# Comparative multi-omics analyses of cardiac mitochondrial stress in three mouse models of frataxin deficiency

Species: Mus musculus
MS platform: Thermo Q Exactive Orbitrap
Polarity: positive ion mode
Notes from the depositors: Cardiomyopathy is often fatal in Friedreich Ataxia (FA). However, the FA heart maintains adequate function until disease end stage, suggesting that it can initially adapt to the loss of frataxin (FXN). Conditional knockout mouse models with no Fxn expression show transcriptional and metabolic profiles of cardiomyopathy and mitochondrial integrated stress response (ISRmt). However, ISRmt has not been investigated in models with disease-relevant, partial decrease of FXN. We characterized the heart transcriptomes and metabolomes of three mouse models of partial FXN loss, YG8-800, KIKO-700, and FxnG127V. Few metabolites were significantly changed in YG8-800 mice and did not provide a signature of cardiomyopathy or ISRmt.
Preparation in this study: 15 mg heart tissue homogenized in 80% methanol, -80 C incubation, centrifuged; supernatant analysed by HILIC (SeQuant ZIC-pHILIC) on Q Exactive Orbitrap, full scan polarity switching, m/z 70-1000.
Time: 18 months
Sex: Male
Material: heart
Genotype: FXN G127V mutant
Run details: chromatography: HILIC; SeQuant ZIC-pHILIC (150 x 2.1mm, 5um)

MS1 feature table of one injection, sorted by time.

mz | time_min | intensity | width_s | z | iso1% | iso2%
168.091 | 6.83 | 5.6e4 | 14 | - | - | -
428.048 | 6.83 | 4.9e4 | 13 | - | - | -
131.049 | 6.83 | 4.6e4 | 12 | - | - | -
179.054 | 6.83 | 4.5e4 | 15 | - | - | -
179.126 | 6.83 | 4.4e4 | 17 | - | - | -
263.032 | 6.83 | 4.3e4 | 22 | - | - | -
379.994 | 6.83 | 4.2e4 | 19 | - | - | -
322.006 | 6.83 | 4.1e4 | 17 | - | - | -
290.106 | 6.83 | 4.0e4 | 9 | - | - | -
410.138 | 6.83 | 4.0e4 | 10 | - | - | -
371.014 | 6.83 | 3.5e4 | 8 | - | - | -
197.008 | 6.83 | 3.4e4 | 15 | - | - | -
152.057 | 6.83 | 3.4e4 | 36 | - | - | -
227.223 | 6.83 | 3.0e4 | 33 | - | - | -
155.045 | 6.83 | 2.4e4 | 15 | - | - | -
262.982 | 6.85 | 1.4e5 | 31 | - | - | -
184.003 | 6.85 | 6.1e4 | 22 | - | - | -
166.098 | 6.85 | 4.7e4 | 15 | - | - | -
259.190 | 6.85 | 3.9e4 | 40 | - | - | -
113.035 | 6.85 | 3.4e4 | 20 | - | - | -
242.052 | 6.88 | 7.6e4 | 15 | - | - | -
167.082 | 6.88 | 6.2e4 | 129 | - | - | -
137.059 | 6.88 | 5.2e4 | 36 | - | - | -
198.011 | 6.88 | 4.3e4 | 22 | - | - | -
163.050 | 6.88 | 4.2e4 | 91 | - | - | -
187.108 | 6.88 | 3.9e4 | 33 | - | - | -
128.954 | 6.90 | 1.4e5 | 31 | - | - | -
247.004 | 6.90 | 1.1e5 | 22 | - | - | -
110.060 | 6.90 | 6.5e4 | 50 | - | - | -
254.996 | 6.90 | 4.3e4 | 24 | - | - | -
279.191 | 6.92 | 2.2e5 | 9 | - | - | -
204.147 | 6.92 | 1.5e5 | 15 | - | - | -
204.184 | 6.92 | 1.1e5 | 15 | - | - | -
209.051 | 6.92 | 7.5e4 | 22 | - | - | -
182.026 | 6.92 | 5.0e4 | 36 | - | - | -
102.091 | 6.94 | 1.5e5 | 11 | - | - | -
100.112 | 6.94 | 1.2e5 | 6 | - | - | -
318.077 | 6.94 | 1.0e5 | 14 | - | - | -
180.979 | 6.94 | 7.8e4 | 23 | - | - | -
394.063 | 6.94 | 7.3e4 | 6 | - | - | -
94.045 | 6.94 | 6.3e4 | 6 | - | - | -
174.132 | 6.94 | 3.1e4 | 11 | - | - | -
277.101 | 6.96 | 2.4e5 | 13 | - | - | -
293.079 | 6.96 | 2.3e5 | 11 | - | - | -
225.030 | 6.96 | 1.8e5 | 22 | - | - | -
342.170 | 6.96 | 1.3e5 | 11 | - | - | -
185.165 | 6.96 | 1.1e5 | 90 | - | - | -
308.108 | 6.96 | 6.8e4 | 16 | - | - | -
368.116 | 6.96 | 3.0e4 | 18 | - | - | -
102.034 | 6.96 | 2.3e4 | 10 | - | - | -
102.091 | 6.98 | 1.7e5 | 16 | - | - | -
176.066 | 6.98 | 1.4e5 | 10 | - | - | -
429.220 | 6.98 | 1.4e5 | 6 | - | - | -
339.018 | 6.98 | 1.1e5 | 28 | - | - | -
179.995 | 6.98 | 7.3e4 | 28 | - | - | -
444.270 | 6.98 | 6.8e4 | 8 | - | - | -
106.086 | 6.98 | 2.9e4 | 20 | - | - | -
178.123 | 7.00 | 2.7e5 | 43 | - | - | -
167.031 | 7.00 | 2.5e5 | 15 | - | - | -
242.079 | 7.00 | 2.1e5 | 13 | - | - | -
184.064 | 7.00 | 1.4e5 | 15 | - | - | -
302.091 | 7.00 | 1.1e5 | 10 | - | - | -
204.833 | 7.00 | 1.1e5 | 15 | - | - | -
364.151 | 7.00 | 1.0e5 | 10 | - | - | -
208.057 | 7.00 | 9.2e4 | 10 | - | - | -
293.128 | 7.00 | 7.5e4 | 6 | - | - | -
140.082 | 7.00 | 7.4e4 | 9 | - | - | -
343.118 | 7.02 | 2.8e5 | 15 | - | - | -
286.113 | 7.02 | 1.1e5 | 9 | - | - | -
536.165 | 7.02 | 6.5e4 | 15 | - | - | -
140.034 | 7.02 | 6.3e4 | 10 | - | - | -
204.062 | 7.04 | 1.2e5 | 9 | - | - | -
132.107 | 7.04 | 1.1e5 | 9 | - | - | -
193.155 | 7.04 | 7.7e4 | 15 | - | - | -
334.055 | 7.04 | 7.4e4 | 10 | - | - | -
99.055 | 7.04 | 7.0e4 | 8 | - | - | -
204.032 | 7.04 | 4.6e4 | 6 | - | - | -
384.094 | 7.04 | 3.8e4 | 10 | - | - | -
140.071 | 7.04 | 3.7e4 | 6 | - | - | -
147.113 | 7.04 | 2.8e4 | 11 | - | - | -
204.152 | 7.06 | 1.9e5 | 11 | - | - | -
133.099 | 7.06 | 4.8e4 | 13 | - | - | -
118.081 | 7.09 | 2.3e5 | 5 | - | - | -
482.173 | 7.09 | 5.5e4 | 5 | - | - | -
520.133 | 7.09 | 2.9e4 | 5 | - | - | -
376.047 | 7.11 | 7.0e4 | 6 | - | - | -
504.154 | 7.11 | 5.5e4 | 5 | - | - | -
185.092 | 7.11 | 5.1e4 | 101 | - | - | -
130.123 | 7.11 | 2.2e4 | 9 | - | - | -
156.042 | 7.13 | 2.4e5 | 14 | - | - | -
125.107 | 7.13 | 1.1e5 | 110 | - | - | -
257.081 | 7.13 | 6.2e4 | 15 | - | - | -
181.095 | 7.13 | 5.5e4 | 11 | - | - | -
187.069 | 7.13 | 3.6e4 | 9 | - | - | -
297.991 | 7.13 | 2.3e4 | 6 | - | - | -
427.077 | 7.15 | 1.0e5 | 23 | - | - | -
392.105 | 7.17 | 2.9e5 | 21 | 1 | 28 | -
137.040 | 7.17 | 2.7e5 | 9 | - | - | -
119.083 | 7.17 | 2.6e5 | 14 | - | - | -
433.082 | 7.17 | 1.3e5 | 21 | - | - | -
581.133 | 7.17 | 1.3e5 | 16 | - | - | -
137.038 | 7.17 | 1.2e5 | 9 | - | - | -
303.192 | 7.17 | 8.8e4 | 7 | - | - | -
215.158 | 7.17 | 6.3e4 | 10 | - | - | -
502.158 | 7.17 | 5.0e4 | 15 | - | - | -
204.995 | 7.17 | 4.7e4 | 11 | - | - | -
288.192 | 7.17 | 4.4e4 | 10 | - | - | -
176.107 | 7.17 | 4.1e4 | 14 | - | - | -
154.053 | 7.17 | 4.1e4 | 11 | - | - | -
137.050 | 7.19 | 2.4e5 | 16 | - | - | -
367.056 | 7.19 | 1.6e5 | 20 | - | - | -
202.108 | 7.19 | 1.5e5 | 11 | - | - | -
137.053 | 7.19 | 1.3e5 | 12 | - | - | -
292.067 | 7.19 | 7.9e4 | 23 | - | - | -
283.114 | 7.19 | 6.2e4 | 9 | - | - | -
219.142 | 7.19 | 6.1e4 | 15 | - | - | -
690.183 | 7.19 | 5.9e4 | 12 | - | - | -
638.111 | 7.19 | 5.8e4 | 15 | - | - | -
778.248 | 7.19 | 4.7e4 | 6 | - | - | -
641.141 | 7.19 | 4.3e4 | 10 | - | - | -
115.050 | 7.19 | 4.2e4 | 15 | - | - | -
314.146 | 7.21 | 1.8e5 | 16 | - | - | -
152.107 | 7.21 | 1.5e5 | 26 | - | - | -
191.150 | 7.21 | 1.2e5 | 7 | - | - | -
308.047 | 7.21 | 1.2e5 | 17 | - | - | -
133.134 | 7.21 | 1.1e5 | 14 | - | - | -
346.234 | 7.21 | 8.7e4 | 14 | - | - | -
526.146 | 7.21 | 8.5e4 | 12 | - | - | -
364.245 | 7.21 | 8.0e4 | 11 | - | - | -
102.034 | 7.21 | 7.5e4 | 10 | - | - | -
154.072 | 7.21 | 7.2e4 | 15 | - | - | -
177.137 | 7.21 | 7.1e4 | 11 | - | - | -
390.162 | 7.21 | 7.0e4 | 17 | - | - | -
758.221 | 7.21 | 7.0e4 | 11 | - | - | -
197.136 | 7.21 | 6.5e4 | 43 | - | - | -
510.167 | 7.21 | 4.8e4 | 7 | - | - | -
239.139 | 7.21 | 4.6e4 | 91 | - | - | -
532.163 | 7.21 | 3.6e4 | 12 | - | - | -
635.137 | 7.23 | 2.9e5 | 15 | 1 | 21 | -
270.085 | 7.23 | 2.0e5 | 16 | - | - | -
619.159 | 7.23 | 1.6e5 | 15 | 1 | 51 | 32
159.027 | 7.23 | 1.4e5 | 17 | - | - | -
326.160 | 7.23 | 7.4e4 | 10 | - | - | -
299.091 | 7.23 | 7.2e4 | 16 | - | - | -
213.160 | 7.23 | 7.1e4 | 71 | - | - | -
657.118 | 7.23 | 4.9e4 | 16 | - | - | -
394.103 | 7.23 | 4.8e4 | 12 | - | - | -
332.164 | 7.25 | 2.3e5 | 23 | 1 | 19 | -
160.062 | 7.25 | 1.2e5 | 12 | - | - | -
311.127 | 7.25 | 8.8e4 | 11 | - | - | -
409.152 | 7.25 | 6.8e4 | 12 | - | - | -
184.097 | 7.25 | 5.8e4 | 14 | - | - | -
843.196 | 7.25 | 5.7e4 | 6 | - | - | -
510.182 | 7.25 | 5.4e4 | 9 | - | - | -
216.143 | 7.25 | 5.4e4 | 15 | - | - | -
644.128 | 7.25 | 4.9e4 | 12 | - | - | -
480.176 | 7.25 | 4.9e4 | 11 | - | - | -
365.228 | 7.25 | 4.7e4 | 9 | - | - | -
849.212 | 7.25 | 4.0e4 | 6 | - | - | -
824.224 | 7.25 | 4.0e4 | 11 | - | - | -
411.100 | 7.25 | 3.9e4 | 11 | - | - | -
155.118 | 7.25 | 3.8e4 | 86 | - | - | -
137.041 | 7.27 | 2.9e5 | 16 | - | - | -
136.076 | 7.27 | 1.9e5 | 26 | 1 | 15 | -
575.125 | 7.27 | 1.6e5 | 14 | - | - | -
556.143 | 7.27 | 1.1e5 | 11 | - | - | -
269.101 | 7.27 | 9.8e4 | 14 | - | - | -
126.066 | 7.27 | 8.8e4 | 102 | - | - | -
690.683 | 7.27 | 5.4e4 | 10 | - | - | -
382.147 | 7.27 | 3.9e4 | 14 | - | - | -
327.008 | 7.27 | 3.8e4 | 27 | - | - | -
269.076 | 7.29 | 1.1e5 | 12 | - | - | -
139.053 | 7.29 | 5.7e4 | 14 | - | - | -
161.071 | 7.29 | 4.8e4 | 93 | - | - | -
255.091 | 7.29 | 4.6e4 | 15 | - | - | -
137.057 | 7.29 | 4.2e4 | 6 | - | - | -
143.118 | 7.29 | 4.0e4 | 9 | - | - | -
203.103 | 7.29 | 3.8e4 | 7 | - | - | -
192.066 | 7.29 | 3.3e4 | 6 | - | - | -
178.050 | 7.29 | 2.7e4 | 64 | - | - | -
248.139 | 7.31 | 1.6e5 | 14 | - | - | -
351.078 | 7.31 | 8.6e4 | 19 | - | - | -
400.183 | 7.31 | 6.3e4 | 8 | - | - | -
357.188 | 7.31 | 4.9e4 | 8 | - | - | -
172.170 | 7.31 | 3.7e4 | 82 | - | - | -
200.055 | 7.31 | 3.3e4 | 16 | - | - | -
189.076 | 7.31 | 3.1e4 | 10 | - | - | -
313.052 | 7.33 | 2.3e5 | 25 | 1 | 14 | -
423.135 | 7.33 | 1.9e5 | 10 | - | - | -
449.059 | 7.33 | 1.8e5 | 21 | - | - | -
309.042 | 7.33 | 7.6e4 | 20 | - | - | -
376.047 | 7.33 | 6.7e4 | 14 | - | - | -
132.097 | 7.33 | 5.2e4 | 8 | - | - | -
260.063 | 7.33 | 4.4e4 | 16 | - | - | -
162.055 | 7.33 | 4.3e4 | 18 | - | - | -
411.057 | 7.33 | 4.3e4 | 13 | - | - | -
354.078 | 7.33 | 3.7e4 | 20 | - | - | -
264.082 | 7.33 | 3.4e4 | 9 | - | - | -
156.102 | 7.33 | 3.0e4 | 77 | - | - | -
134.106 | 7.33 | 2.7e4 | 11 | - | - | -
